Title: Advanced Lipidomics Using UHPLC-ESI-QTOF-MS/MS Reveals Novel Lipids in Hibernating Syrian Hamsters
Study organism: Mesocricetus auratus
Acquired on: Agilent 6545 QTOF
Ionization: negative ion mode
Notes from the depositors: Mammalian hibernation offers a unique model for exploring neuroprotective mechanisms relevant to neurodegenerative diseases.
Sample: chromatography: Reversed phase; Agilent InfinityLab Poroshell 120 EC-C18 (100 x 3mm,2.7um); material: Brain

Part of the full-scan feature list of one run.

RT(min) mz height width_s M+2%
11.92 809.5834 7.9e2 18 -
11.92 521.2738 7.4e2 4 -
11.92 666.6038 7.1e2 2 -
11.92 902.8513 6.8e2 4 -
11.92 171.1381 6.2e2 15 -
11.92 403.2641 5.9e2 3 -
11.92 1092.9367 3.6e3 3 -
11.92 892.6906 3.3e3 5 52
11.92 1064.9059 2.6e3 3 -
11.92 636.5924 2.0e3 4 -
11.92 890.5912 1.4e3 4 -
11.92 888.5921 1.3e3 3 -
11.92 1100.8719 1.2e3 3 -
11.92 1134.8566 1.1e3 3 -
11.92 1114.6952 1.1e3 2 -
11.92 648.5929 1.1e3 5 -
11.92 1006.6757 9.5e2 2 -
11.92 1120.8427 9.2e2 3 -
11.92 593.4076 8.9e2 20 -
11.92 1148.8740 6.4e2 3 -
11.94 339.3260 3.1e3 35 -
11.94 822.6433 3.0e3 4 -
11.94 896.6443 1.9e3 3 -
11.94 927.6787 1.6e3 3 -
11.94 796.6297 1.5e3 4 -
11.94 1117.6983 1.5e3 3 -
11.94 1086.8565 1.4e3 3 -
11.94 769.6209 1.2e3 3 -
11.94 625.5605 1.1e3 3 -
11.94 929.6470 8.7e2 2 -
11.94 1114.8875 7.6e2 3 -
11.95 422.2992 2.2e3 159 -
11.95 983.0050 1.3e3 7 -
11.95 931.6428 9.7e2 6 -
11.95 1012.6480 6.3e2 5 -
11.95 454.3974 6.1e2 3 -
11.96 1050.7030 2.5e3 5 -
11.96 695.6294 1.6e3 4 -
11.96 684.6122 1.3e3 5 -
11.96 1128.6717 9.0e2 4 -
11.96 553.4978 7.4e2 5 -
11.96 623.5246 5.2e2 5 -
11.97 1602.3274 3.7e3 2 -
11.97 964.6672 3.7e3 3 -
11.97 1084.9316 3.3e3 3 -
11.97 644.5978 3.1e3 3 -
11.97 1628.3421 2.9e3 3 -
11.97 1046.6695 2.7e3 4 -
11.97 758.5910 2.7e3 3 -
11.97 958.6407 2.5e3 4 -
11.97 986.6584 2.4e3 3 -
11.97 1056.9009 2.3e3 3 -
11.97 1078.8516 2.2e3 3 -
11.97 710.6290 1.9e3 4 -
11.97 1126.8510 1.7e3 3 -
11.97 1092.8659 1.6e3 3 -
11.97 1106.8782 1.6e3 4 -
11.97 932.7024 1.5e3 4 -
11.97 1112.8360 1.4e3 3 -
11.97 990.6828 1.4e3 4 -
11.97 1000.7360 1.2e3 2 -
11.97 918.6412 1.1e3 4 -
11.97 1110.9462 1.1e3 3 -
11.97 1072.6843 1.1e3 5 -
11.97 1082.9153 9.4e2 3 -
11.97 1106.6914 8.9e2 3 -
11.97 918.6864 8.6e2 4 -
11.97 1040.6625 7.2e2 3 -
11.97 171.0654 5.9e2 4 -
11.97 900.6821 3.4e3 5 -
11.97 956.6589 3.3e3 6 -
11.97 1614.3288 2.7e3 2 -
11.97 880.5978 1.3e3 6 88
11.97 958.7158 9.7e2 4 -
11.97 354.3451 9.6e2 28 -
11.97 884.6187 8.8e2 3 -
11.97 611.3648 4.8e2 5 -
11.98 1096.9325 2.2e3 3 -
11.98 896.6841 1.9e3 4 -
11.98 854.5897 1.6e3 6 -
11.98 920.6809 1.4e3 5 -
11.98 1118.8834 1.3e3 3 -
11.98 667.5147 1.2e3 19 -
11.98 1626.3256 1.2e3 3 -
11.98 857.6010 1.1e3 6 -
11.98 1026.7499 1.0e3 2 -
11.98 1152.8665 9.7e2 4 -
11.98 1062.7013 7.8e2 2 -
11.98 824.5796 7.2e2 3 -
11.98 1132.8986 6.0e2 3 -
11.99 944.6134 3.3e3 2 -
11.99 780.5894 3.2e3 9 -
11.99 1058.6705 3.0e3 4 -
11.99 976.6678 2.9e3 4 -
11.99 981.7041 2.3e3 3 -
11.99 765.6240 2.2e3 6 -
11.99 1104.8693 1.7e3 5 -
11.99 1138.8527 1.7e3 3 90
11.99 453.3940 1.6e3 34 -
11.99 768.5904 1.6e3 5 -
11.99 1068.9034 1.2e3 2 -
11.99 1090.8529 1.2e3 2 -
11.99 982.6736 1.2e3 5 -
11.99 894.5889 1.2e3 2 -
11.99 1038.6647 1.1e3 7 -
11.99 711.4351 7.3e2 14 -
11.99 727.5717 5.9e2 5 -
11.99 1129.6760 5.5e2 3 -
12.00 805.5964 1.9e3 2 -
12.00 779.5927 1.9e3 11 -
12.00 695.5461 1.5e3 22 -
12.00 729.5711 1.5e3 5 -
12.00 930.6433 1.5e3 8 -
12.00 288.0299 8.5e2 52 -
12.00 738.5969 8.1e2 20 -
12.00 641.5360 7.9e2 2 -
12.01 353.3417 2.3e3 27 -
12.01 481.4258 2.1e3 31 -
12.01 855.6561 1.6e3 4 -
12.01 709.5635 1.5e3 17 -
12.01 976.7341 1.2e3 2 -
12.01 605.4777 1.1e3 26 -
12.01 1002.7494 9.9e2 9 -
12.01 771.4558 7.7e2 13 -
12.01 888.6097 7.3e2 3 -
12.01 600.3466 5.8e2 5 -
12.02 621.4727 2.9e3 21 -
12.02 927.6890 2.8e3 3 -
12.02 683.5937 2.0e3 3 -
12.02 1056.6907 1.9e3 3 -
12.02 892.6012 1.8e3 7 -
12.02 467.4101 1.6e3 32 -
12.02 681.5300 1.6e3 9 -
12.02 974.6842 1.4e3 3 -
12.02 630.5572 1.2e3 3 -
12.02 916.6184 1.2e3 3 -
12.02 1138.6936 1.0e3 3 -
12.02 594.5812 9.2e2 2 -
12.02 493.3383 9.0e2 111 -
12.02 1136.8701 8.7e2 3 -
12.02 754.6560 6.4e2 3 -
12.02 157.1231 4.5e2 5 -
12.03 595.5407 1.9e3 22 -
12.03 711.5586 1.8e3 4 -
12.03 1008.6929 1.5e3 3 -
12.03 495.4410 1.2e3 25 -
12.03 907.6601 8.6e2 5 -
12.03 523.4725 8.0e2 38 -
12.03 312.2976 7.9e2 7 -
12.03 948.5926 7.6e2 5 -
12.03 223.0818 6.5e2 38 -
12.03 757.6263 6.4e2 3 -
12.03 501.2695 5.6e2 5 -
12.04 964.7053 2.0e3 3 -
12.04 866.5893 1.7e3 12 -
12.04 936.6738 1.2e3 3 -
12.04 997.0132 5.1e2 5 -
12.05 668.5740 3.2e3 4 -
12.05 746.5911 3.2e3 4 -
12.05 727.6181 3.2e3 5 -
12.05 1037.7102 3.1e3 4 -
12.05 642.5588 2.3e3 4 -
12.05 720.5765 2.3e3 4 -
12.05 938.6887 2.1e3 3 -
12.05 632.5972 1.8e3 4 -
12.05 822.5937 1.6e3 4 -
12.05 910.6610 1.5e3 3 -
12.05 347.0106 1.4e3 6 -
12.05 622.4757 1.4e3 19 -
12.05 823.5929 1.3e3 3 -
12.05 821.5944 1.3e3 4 -
12.05 752.6058 1.2e3 5 -
12.05 751.6057 1.2e3 19 -
12.05 1119.7134 1.2e3 3 -
12.05 796.5685 1.1e3 10 -
12.05 455.2770 1.0e3 5 -
12.05 429.0139 8.3e2 3 -
12.05 593.5502 8.1e2 18 -
12.05 171.1385 7.8e2 28 -
12.05 998.7452 7.6e2 5 -
12.05 419.2387 7.1e2 3 -
12.05 972.7295 6.9e2 5 -
12.05 116.9722 6.5e2 3 -
12.05 232.1699 5.9e2 12 -
12.07 469.0279 2.7e3 6 -
12.07 511.0165 2.4e3 6 -
12.07 365.2667 2.3e3 123 -
12.07 1000.7362 2.0e3 3 -
12.07 709.6078 2.0e3 4 -
12.07 337.2353 2.0e3 296 -
12.07 750.5854 1.5e3 3 -
12.07 470.2776 1.0e3 7 -
12.07 675.0215 9.6e2 3 -
12.07 551.5034 8.2e2 44 -
12.07 713.4333 5.9e2 20 -
12.07 843.5942 5.8e2 7 -
12.07 212.0638 5.4e2 19 -
12.08 1060.6860 2.0e3 3 -
12.08 723.5777 1.6e3 32 -
12.08 509.4567 1.1e3 28 -
